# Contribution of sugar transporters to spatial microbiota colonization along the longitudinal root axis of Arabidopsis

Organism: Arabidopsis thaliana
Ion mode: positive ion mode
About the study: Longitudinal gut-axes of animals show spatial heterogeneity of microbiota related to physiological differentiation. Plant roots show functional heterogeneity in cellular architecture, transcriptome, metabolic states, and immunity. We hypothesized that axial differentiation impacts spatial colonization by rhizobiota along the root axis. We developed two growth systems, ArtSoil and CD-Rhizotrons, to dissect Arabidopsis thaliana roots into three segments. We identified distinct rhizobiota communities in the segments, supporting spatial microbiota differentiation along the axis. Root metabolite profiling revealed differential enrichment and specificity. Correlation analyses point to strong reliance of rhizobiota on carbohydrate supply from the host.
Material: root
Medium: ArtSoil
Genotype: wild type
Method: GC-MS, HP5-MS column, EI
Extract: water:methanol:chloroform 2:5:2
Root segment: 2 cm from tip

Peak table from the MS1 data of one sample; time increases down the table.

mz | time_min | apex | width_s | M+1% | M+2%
651.133 | 19.85 | 3.6e3 | 2 | 67 | 57
266.020 | 19.85 | 3.1e3 | 1 | - | -
487.067 | 19.85 | 2.3e3 | 2 | - | -
563.068 | 19.85 | 2.2e3 | 2 | - | -
327.024 | 19.89 | 2.2e3 | 2 | - | -
267.004 | 19.89 | 2.1e3 | 5 | - | -
204.096 | 19.99 | 4.6e3 | 2 | 22 | 12
217.092 | 20.05 | 2.7e3 | 1 | - | -
133.012 | 20.06 | 2.9e3 | 2 | - | -
217.090 | 20.09 | 2.1e3 | 2 | - | -
327.017 | 20.11 | 2.5e3 | 10 | 33 | -
327.017 | 20.16 | 2.2e3 | 1 | - | -
217.093 | 20.16 | 2.5e3 | 6 | - | -
267.001 | 20.22 | 2.4e3 | 7 | - | -
296.097 | 20.22 | 2.1e3 | 1 | - | -
221.080 | 20.23 | 1.1e4 | 2 | 23 | 17
295.097 | 20.23 | 6.0e3 | 2 | - | -
369.115 | 20.23 | 4.8e3 | 2 | 31 | 26
327.025 | 20.24 | 2.8e3 | 3 | - | -
217.094 | 20.26 | 2.4e3 | 2 | - | -
327.018 | 20.31 | 3.0e3 | 7 | - | -
267.001 | 20.33 | 2.2e3 | 14 | - | -
327.022 | 20.35 | 2.9e3 | 6 | - | -
265.014 | 20.36 | 2.1e3 | 5 | 27 | -
283.044 | 20.40 | 2.6e3 | 9 | - | -
133.017 | 20.40 | 2.8e3 | 2 | - | -
405.073 | 20.41 | 2.0e3 | 42 | 39 | 27
327.016 | 20.44 | 2.8e3 | 1 | - | -
185.113 | 20.45 | 5.8e3 | 2 | 12 | -
71.083 | 20.45 | 2.1e3 | 3 | - | -
185.114 | 20.46 | 5.5e3 | 1 | 13 | -
169.064 | 20.46 | 1.8e4 | 2 | 18 | 8
271.111 | 20.46 | 1.7e4 | 2 | 25 | -
243.117 | 20.46 | 1.4e4 | 2 | 24 | -
331.150 | 20.46 | 1.1e4 | 2 | 37 | 20
129.068 | 20.46 | 7.4e3 | 2 | - | -
319.150 | 20.46 | 7.4e3 | 2 | 32 | 14
129.034 | 20.46 | 6.1e3 | 2 | - | -
205.099 | 20.46 | 5.3e3 | 2 | - | -
189.072 | 20.46 | 4.1e3 | 2 | 22 | -
155.080 | 20.46 | 3.6e3 | 1 | - | -
157.065 | 20.46 | 2.9e3 | 2 | - | -
305.133 | 20.46 | 2.8e3 | 1 | - | -
229.101 | 20.46 | 2.7e3 | 2 | - | -
245.106 | 20.46 | 2.4e3 | 2 | - | -
143.051 | 20.46 | 2.1e3 | 2 | - | -
435.178 | 20.46 | 2.1e3 | 2 | - | -
204.095 | 20.47 | 1.5e4 | 2 | - | -
103.055 | 20.47 | 5.7e3 | 2 | 13 | -
133.011 | 20.47 | 4.8e3 | 3 | - | -
117.034 | 20.47 | 3.7e3 | 1 | - | -
133.041 | 20.47 | 2.6e3 | 2 | - | -
291.123 | 20.47 | 2.2e3 | 2 | - | -
66.020 | 20.47 | 2.0e3 | 31 | - | -
405.072 | 20.49 | 2.3e3 | 10 | - | -
327.019 | 20.50 | 3.2e3 | 3 | - | -
283.043 | 20.51 | 2.6e3 | 9 | - | -
265.013 | 20.53 | 2.3e3 | 8 | 28 | -
342.012 | 20.53 | 2.0e3 | 1 | - | -
133.014 | 20.55 | 3.5e3 | 5 | - | -
267.000 | 20.55 | 2.2e3 | 2 | - | -
361.160 | 20.55 | 1.5e4 | 2 | 32 | 16
204.095 | 20.55 | 1.4e4 | 2 | 24 | 11
217.100 | 20.55 | 7.8e3 | 2 | 21 | -
191.088 | 20.55 | 2.8e3 | 2 | - | -
494.212 | 20.55 | 2.6e3 | 2 | 45 | 28
169.065 | 20.55 | 2.3e3 | 2 | - | -
327.018 | 20.56 | 3.3e3 | 4 | - | -
267.005 | 20.57 | 2.1e3 | 2 | - | -
190.997 | 20.60 | 4.4e3 | 44 | - | -
117.033 | 20.60 | 3.6e3 | 2 | - | -
217.098 | 20.61 | 4.8e3 | 5 | 25 | -
331.056 | 20.61 | 2.2e3 | 48 | - | -
133.044 | 20.62 | 2.8e3 | 3 | - | -
319.150 | 20.62 | 2.8e3 | 3 | - | -
248.983 | 20.62 | 2.4e3 | 14 | - | -
191.085 | 20.62 | 2.3e3 | 4 | - | -
192.998 | 20.62 | 2.1e3 | 3 | - | -
433.194 | 20.62 | 2.1e3 | 3 | - | -
324.981 | 20.63 | 6.5e3 | 2 | 36 | -
147.169 | 20.63 | 3.8e3 | 3 | - | -
267.999 | 20.63 | 3.7e3 | 1 | - | -
474.993 | 20.63 | 3.6e3 | 2 | 48 | -
489.048 | 20.63 | 2.7e3 | 1 | - | -
458.963 | 20.63 | 2.3e3 | 2 | 49 | -
145.084 | 20.63 | 2.0e3 | 2 | - | -
295.095 | 20.63 | 1.7e4 | 2 | 32 | 20
266.996 | 20.63 | 1.1e4 | 2 | - | -
415.028 | 20.63 | 1.1e4 | 2 | 44 | 30
400.977 | 20.63 | 1.1e4 | 2 | 37 | -
369.112 | 20.63 | 1.0e4 | 2 | 39 | 26
326.962 | 20.63 | 7.8e3 | 2 | 33 | -
398.997 | 20.63 | 4.7e3 | 2 | 37 | -
279.065 | 20.63 | 3.8e3 | 2 | - | -
460.944 | 20.63 | 3.7e3 | 2 | 40 | 31
339.032 | 20.63 | 3.3e3 | 2 | 37 | -
577.110 | 20.63 | 3.1e3 | 2 | 57 | 46
225.038 | 20.63 | 3.0e3 | 5 | - | -
205.048 | 20.63 | 2.8e3 | 2 | - | -
207.155 | 20.63 | 2.5e3 | 11 | - | -
534.962 | 20.63 | 2.4e3 | 2 | 52 | 40
248.981 | 20.63 | 2.3e3 | 8 | - | -
359.054 | 20.63 | 2.2e3 | 2 | - | -
265.017 | 20.63 | 5.9e3 | 3 | - | -
405.070 | 20.63 | 2.6e3 | 9 | - | -
413.046 | 20.63 | 2.4e3 | 2 | - | -
133.011 | 20.64 | 3.7e3 | 5 | - | -
191.002 | 20.64 | 4.6e3 | 1 | - | -
254.012 | 20.67 | 2.3e3 | 15 | - | -
327.016 | 20.72 | 4.0e3 | 2 | - | -
361.159 | 20.73 | 3.8e3 | 2 | 30 | -
217.097 | 20.73 | 3.4e3 | 1 | - | -
204.094 | 20.73 | 4.1e3 | 2 | - | -
405.073 | 20.74 | 2.8e3 | 5 | 38 | -
254.014 | 20.75 | 2.0e3 | 2 | - | -
327.019 | 20.78 | 3.5e3 | 4 | - | -
192.990 | 20.79 | 2.2e3 | 10 | - | -
327.023 | 20.80 | 3.7e3 | 2 | - | -
217.092 | 20.85 | 2.1e3 | 1 | - | -
327.019 | 20.86 | 4.1e3 | 7 | - | -
192.993 | 20.88 | 2.0e3 | 4 | - | -
248.983 | 20.93 | 2.5e3 | 10 | - | -
192.994 | 20.95 | 2.1e3 | 3 | - | -
217.100 | 20.96 | 7.8e3 | 2 | 27 | -
361.160 | 20.96 | 6.8e3 | 2 | 35 | 21
204.095 | 20.97 | 2.6e3 | 4 | - | -
169.064 | 20.97 | 2.0e3 | 2 | 15 | -
225.038 | 20.97 | 2.1e3 | 8 | - | -
248.985 | 20.99 | 2.3e3 | 3 | - | -
221.080 | 21.00 | 9.7e3 | 2 | - | -
369.114 | 21.00 | 3.8e3 | 2 | - | -
295.096 | 21.00 | 5.9e3 | 2 | 32 | 20
370.115 | 21.00 | 2.0e3 | 2 | - | -
265.015 | 21.00 | 2.8e3 | 5 | - | -
254.013 | 21.02 | 2.4e3 | 11 | - | -
324.983 | 21.02 | 2.1e3 | 10 | - | -
361.159 | 21.07 | 6.7e3 | 2 | 35 | 16
254.011 | 21.11 | 2.5e3 | 6 | - | -
343.028 | 21.12 | 2.0e3 | 4 | - | -
192.991 | 21.13 | 2.5e3 | 12 | - | -
327.020 | 21.15 | 4.8e3 | 16 | - | -
192.988 | 21.15 | 2.5e3 | 2 | - | -
267.002 | 21.20 | 3.1e3 | 11 | - | -
192.993 | 21.20 | 2.5e3 | 2 | - | -
254.013 | 21.24 | 2.7e3 | 7 | - | -
217.089 | 21.24 | 2.2e3 | 3 | - | -
265.014 | 21.25 | 3.3e3 | 14 | - | -
327.019 | 21.26 | 4.6e3 | 4 | - | -
118.997 | 21.28 | 2.2e3 | 3 | - | -
217.090 | 21.29 | 2.5e3 | 5 | 27 | -
204.096 | 21.29 | 2.2e3 | 3 | - | -
192.992 | 21.33 | 2.8e3 | 7 | - | -
295.097 | 21.35 | 1.3e4 | 2 | 32 | 20
369.114 | 21.35 | 7.2e3 | 2 | 38 | 23
400.981 | 21.35 | 6.3e3 | 2 | 42 | -
577.112 | 21.35 | 2.9e3 | 2 | 58 | 50
460.947 | 21.35 | 2.1e3 | 2 | - | -
266.998 | 21.36 | 9.2e3 | 3 | 26 | -
415.029 | 21.36 | 8.0e3 | 2 | 45 | 29
326.962 | 21.36 | 7.0e3 | 2 | - | -
324.982 | 21.36 | 5.8e3 | 3 | 33 | -
279.065 | 21.36 | 3.2e3 | 2 | - | -
398.999 | 21.36 | 2.8e3 | 2 | 41 | -
147.170 | 21.36 | 2.7e3 | 6 | - | -
327.960 | 21.36 | 2.3e3 | 3 | - | -
205.044 | 21.36 | 2.0e3 | 1 | - | -
489.049 | 21.36 | 2.0e3 | 2 | 43 | 35
207.156 | 21.36 | 2.8e3 | 22 | - | -
339.032 | 21.36 | 2.6e3 | 2 | - | -
474.995 | 21.36 | 2.0e3 | 2 | - | -
327.021 | 21.36 | 6.3e3 | 5 | 32 | -
217.085 | 21.39 | 2.1e3 | 2 | - | -
192.992 | 21.40 | 2.7e3 | 5 | - | -
162.967 | 21.40 | 2.0e3 | 29 | - | -
254.012 | 21.42 | 3.1e3 | 13 | - | -
327.020 | 21.43 | 5.3e3 | 4 | - | -
430.083 | 21.43 | 2.3e3 | 4 | - | -
328.025 | 21.46 | 2.0e3 | 2 | - | -
343.026 | 21.47 | 2.3e3 | 3 | - | -
254.015 | 21.49 | 3.0e3 | 2 | - | -
267.004 | 21.49 | 3.3e3 | 2 | - | -
327.026 | 21.50 | 5.4e3 | 3 | - | -
326.961 | 21.50 | 2.9e3 | 2 | - | -
204.096 | 21.51 | 7.6e3 | 2 | - | -
129.068 | 21.51 | 3.0e3 | 2 | - | -
217.100 | 21.51 | 8.1e3 | 2 | - | -
305.136 | 21.51 | 2.2e3 | 2 | - | -
218.105 | 21.51 | 2.2e3 | 2 | - | -
328.023 | 21.51 | 2.1e3 | 5 | - | -
129.034 | 21.51 | 2.0e3 | 2 | - | -
191.087 | 21.52 | 6.5e3 | 1 | 19 | -
433.198 | 21.52 | 3.2e3 | 2 | - | -
318.145 | 21.52 | 2.4e3 | 1 | - | -
191.998 | 21.55 | 2.0e3 | 12 | - | -
331.056 | 21.56 | 3.9e3 | 40 | - | -
327.019 | 21.58 | 5.8e3 | 8 | - | -
415.027 | 21.59 | 2.2e3 | 3 | - | -
255.012 | 21.62 | 2.2e3 | 17 | - | -
328.025 | 21.63 | 2.3e3 | 4 | - | -
327.022 | 21.66 | 6.3e3 | 3 | - | -
